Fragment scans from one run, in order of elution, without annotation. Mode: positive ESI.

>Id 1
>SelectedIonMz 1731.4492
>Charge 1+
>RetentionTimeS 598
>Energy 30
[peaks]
- 902.726; 100%
- 928.739; 71%
- 901.724; 59%
- 927.740; 54%
- 304.215; 47%
- 851.716; 35%
- 852.707; 20%
- 876.719; 16%
- 1106.152; 11%
- 597.474; 10%

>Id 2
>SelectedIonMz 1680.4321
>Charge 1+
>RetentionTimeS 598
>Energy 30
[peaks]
- 852.711; 100%
- 851.705; 71%
- 304.200; 37%
- 877.720; 31%
- 878.729; 30%
- 826.699; 10%
- 491.192; 7%
- 82.793; 6%
- 713.741; 6%
- 98.982; 6%

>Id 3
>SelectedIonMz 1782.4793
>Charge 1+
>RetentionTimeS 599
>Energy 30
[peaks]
- 927.742; 100%
- 928.744; 86%
- 304.215; 56%
- 953.743; 56%
- 954.753; 52%
- 877.725; 45%
- 878.727; 32%
- 851.701; 16%
- 714.004; 12%
- 1534.327; 10%

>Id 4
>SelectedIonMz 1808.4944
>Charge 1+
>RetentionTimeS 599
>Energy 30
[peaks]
- 954.762; 100%
- 953.762; 70%
- 928.738; 34%
- 304.203; 34%
- 878.723; 33%
- 927.732; 29%
- 980.775; 28%
- 903.734; 27%
- 877.718; 26%
- 979.768; 14%

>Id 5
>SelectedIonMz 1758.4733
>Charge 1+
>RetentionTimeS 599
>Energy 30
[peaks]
- 903.738; 100%
- 877.726; 65%
- 304.197; 27%
- 928.737; 13%
- 712.333; 9%
- 929.739; 8%
- 902.708; 7%
- 1396.428; 7%
- 878.729; 7%
- 724.174; 7%

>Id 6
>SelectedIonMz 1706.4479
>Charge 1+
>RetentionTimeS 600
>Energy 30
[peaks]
- 878.729; 100%
- 877.723; 81%
- 851.709; 56%
- 852.714; 48%
- 904.746; 15%
- 903.738; 15%
- 304.193; 11%
- 304.234; 7%
- 95.085; 7%
- 575.495; 5%

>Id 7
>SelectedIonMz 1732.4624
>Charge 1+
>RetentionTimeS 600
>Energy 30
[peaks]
- 878.728; 100%
- 877.725; 100%
- 904.745; 46%
- 903.737; 43%
- 851.703; 20%
- 852.703; 16%
- 304.200; 16%
- 623.498; 7%
- 95.086; 6%
- 81.070; 5%

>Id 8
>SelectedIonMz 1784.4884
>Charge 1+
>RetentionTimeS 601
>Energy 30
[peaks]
- 903.742; 100%
- 304.226; 19%
- 929.751; 15%
- 954.760; 7%
- 928.739; 7%
- 877.727; 6%
- 878.728; 5%
- 927.736; 5%

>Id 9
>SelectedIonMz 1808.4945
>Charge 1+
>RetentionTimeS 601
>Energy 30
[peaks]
- 954.765; 100%
- 953.753; 88%
- 304.216; 59%
- 928.742; 56%
- 927.732; 44%
- 903.740; 28%
- 878.732; 24%
- 877.724; 22%
- 904.749; 18%
- 1041.212; 17%

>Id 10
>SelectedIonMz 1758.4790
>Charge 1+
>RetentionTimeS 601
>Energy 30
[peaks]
- 903.740; 100%
- 904.743; 86%
- 878.730; 72%
- 877.724; 66%
- 304.210; 26%
- 81.070; 9%
- 621.480; 7%
- 1282.696; 6%
- 365.095; 5%
- 1340.186; 5%

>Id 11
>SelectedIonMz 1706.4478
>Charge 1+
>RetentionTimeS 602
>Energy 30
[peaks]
- 877.722; 100%
- 878.727; 94%
- 851.705; 58%
- 852.710; 56%
- 304.192; 34%
- 304.232; 19%
- 714.030; 13%
- 904.740; 10%
- 115.049; 9%
- 339.485; 9%

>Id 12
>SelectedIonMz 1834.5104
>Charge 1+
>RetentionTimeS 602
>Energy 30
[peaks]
- 954.757; 100%
- 953.757; 97%
- 304.206; 50%
- 979.759; 42%
- 903.734; 20%
- 904.743; 20%
- 980.774; 18%
- 710.870; 14%
- 804.337; 14%
- 81.070; 12%

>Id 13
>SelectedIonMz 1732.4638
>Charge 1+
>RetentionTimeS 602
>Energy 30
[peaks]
- 878.728; 100%
- 877.726; 97%
- 904.743; 50%
- 903.740; 33%
- 851.708; 30%
- 852.712; 25%
- 304.211; 20%
- 317.484; 4%

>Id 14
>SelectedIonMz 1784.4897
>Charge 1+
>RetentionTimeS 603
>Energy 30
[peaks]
- 903.740; 100%
- 928.737; 19%
- 304.218; 18%
- 929.745; 12%
- 954.754; 6%
- 877.719; 6%
- 95.086; 4%
- 904.733; 4%
- 1355.915; 4%

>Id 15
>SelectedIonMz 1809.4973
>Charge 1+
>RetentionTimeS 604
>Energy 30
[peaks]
- 954.759; 100%
- 953.753; 94%
- 927.745; 79%
- 928.747; 76%
- 304.216; 48%
- 903.733; 44%
- 877.722; 36%
- 980.764; 28%
- 904.753; 28%
- 979.770; 18%

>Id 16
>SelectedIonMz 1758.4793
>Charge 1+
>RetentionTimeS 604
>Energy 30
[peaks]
- 903.733; 100%
- 904.746; 98%
- 877.724; 78%
- 878.732; 73%
- 304.229; 15%
- 304.192; 14%
- 929.738; 12%
- 293.819; 8%
- 139.872; 8%
- 1269.990; 8%

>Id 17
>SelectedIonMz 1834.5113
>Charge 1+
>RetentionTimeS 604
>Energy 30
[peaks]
- 954.759; 100%
- 953.755; 74%
- 980.777; 61%
- 979.770; 58%
- 903.733; 45%
- 904.743; 39%
- 714.027; 27%
- 304.189; 25%
- 304.229; 24%
- 928.741; 13%

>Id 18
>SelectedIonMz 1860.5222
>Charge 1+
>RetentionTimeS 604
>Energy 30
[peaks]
- 979.772; 100%
- 953.748; 42%
- 304.202; 41%
- 903.734; 38%
- 929.751; 17%
- 954.753; 13%
- 927.720; 10%
- 174.913; 9%
- 928.744; 9%
- 1056.970; 9%

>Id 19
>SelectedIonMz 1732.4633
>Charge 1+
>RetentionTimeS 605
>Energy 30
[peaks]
- 877.723; 100%
- 878.727; 91%
- 903.736; 32%
- 904.751; 31%
- 304.188; 24%
- 851.703; 23%
- 944.796; 15%
- 160.968; 14%
- 301.951; 13%
- 286.008; 13%

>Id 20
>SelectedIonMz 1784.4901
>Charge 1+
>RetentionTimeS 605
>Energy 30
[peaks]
- 903.735; 100%
- 929.756; 76%
- 877.728; 41%
- 304.223; 29%
- 928.738; 12%
- 927.733; 11%
- 95.085; 10%
- 878.726; 9%
- 832.808; 8%
- 448.853; 8%

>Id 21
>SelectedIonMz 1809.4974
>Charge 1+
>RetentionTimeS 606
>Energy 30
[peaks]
- 953.756; 100%
- 954.764; 88%
- 928.746; 71%
- 927.742; 71%
- 904.731; 46%
- 903.738; 42%
- 877.716; 39%
- 304.226; 37%
- 878.726; 18%
- 1627.963; 15%

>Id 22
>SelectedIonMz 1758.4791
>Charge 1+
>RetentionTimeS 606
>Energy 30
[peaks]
- 904.746; 100%
- 903.739; 80%
- 878.723; 74%
- 877.725; 66%
- 929.750; 31%
- 930.755; 28%
- 304.196; 27%
- 851.707; 10%
- 81.070; 6%
- 254.169; 5%

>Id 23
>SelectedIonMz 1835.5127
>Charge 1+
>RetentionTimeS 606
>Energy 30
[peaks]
- 954.755; 100%
- 953.746; 78%
- 980.766; 69%
- 304.212; 68%
- 979.769; 59%
- 904.739; 57%
- 903.742; 44%
- 928.737; 22%
- 929.752; 21%
- 878.722; 19%

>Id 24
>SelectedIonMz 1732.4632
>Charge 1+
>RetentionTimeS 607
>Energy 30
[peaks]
- 877.726; 100%
- 878.729; 86%
- 904.743; 84%
- 903.745; 75%
- 851.706; 55%
- 852.719; 55%
- 929.753; 32%
- 304.193; 24%
- 930.743; 24%
- 304.234; 21%

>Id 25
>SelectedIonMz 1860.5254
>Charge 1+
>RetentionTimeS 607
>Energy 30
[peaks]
- 980.770; 100%
- 304.205; 95%
- 979.767; 94%
- 954.756; 86%
- 953.752; 69%
- 904.736; 56%
- 903.732; 22%
- 929.751; 21%
- 1126.648; 19%
- 115.594; 19%

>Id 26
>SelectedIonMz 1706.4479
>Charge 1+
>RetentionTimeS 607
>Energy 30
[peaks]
- 877.728; 100%
- 878.732; 95%
- 852.709; 76%
- 904.748; 74%
- 851.712; 69%
- 903.731; 58%
- 304.223; 41%
- 826.702; 34%
- 825.677; 18%
- 304.185; 13%

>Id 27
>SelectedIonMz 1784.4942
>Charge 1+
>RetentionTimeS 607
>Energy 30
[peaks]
- 904.743; 100%
- 903.739; 98%
- 930.760; 68%
- 929.755; 49%
- 878.722; 39%
- 877.726; 36%
- 304.209; 28%
- 621.473; 9%
- 208.848; 6%
- 457.949; 6%

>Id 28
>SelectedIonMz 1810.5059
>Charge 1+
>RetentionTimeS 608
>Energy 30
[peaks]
- 929.758; 100%
- 903.740; 66%
- 304.205; 23%
- 955.759; 13%
- 953.755; 6%
- 928.728; 6%
- 713.961; 6%
- 954.739; 5%
- 1194.359; 5%
- 1496.588; 4%

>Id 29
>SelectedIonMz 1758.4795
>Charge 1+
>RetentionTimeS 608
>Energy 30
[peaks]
- 903.739; 100%
- 904.741; 94%
- 930.759; 75%
- 929.756; 74%
- 878.724; 66%
- 877.726; 65%
- 304.209; 30%
- 852.707; 28%
- 851.705; 28%
- 1207.782; 5%

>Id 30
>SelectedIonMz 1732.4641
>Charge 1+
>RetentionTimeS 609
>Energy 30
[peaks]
- 903.738; 100%
- 904.747; 97%
- 877.720; 61%
- 878.724; 58%
- 851.708; 53%
- 852.714; 45%
- 304.197; 35%
- 930.763; 18%
- 711.744; 9%
- 929.743; 9%

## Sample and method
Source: Homo sapiens
Acquired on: Thermo Q Exactive HF hybrid Orbitrap
Mass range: highmz
Genotype: HADHA mutant
Material: iPSC-derived cardiomyocytes
Time: 12 days
Treatment: fatty acid supplementation
Method: reversed phase C18, positive mode
Project: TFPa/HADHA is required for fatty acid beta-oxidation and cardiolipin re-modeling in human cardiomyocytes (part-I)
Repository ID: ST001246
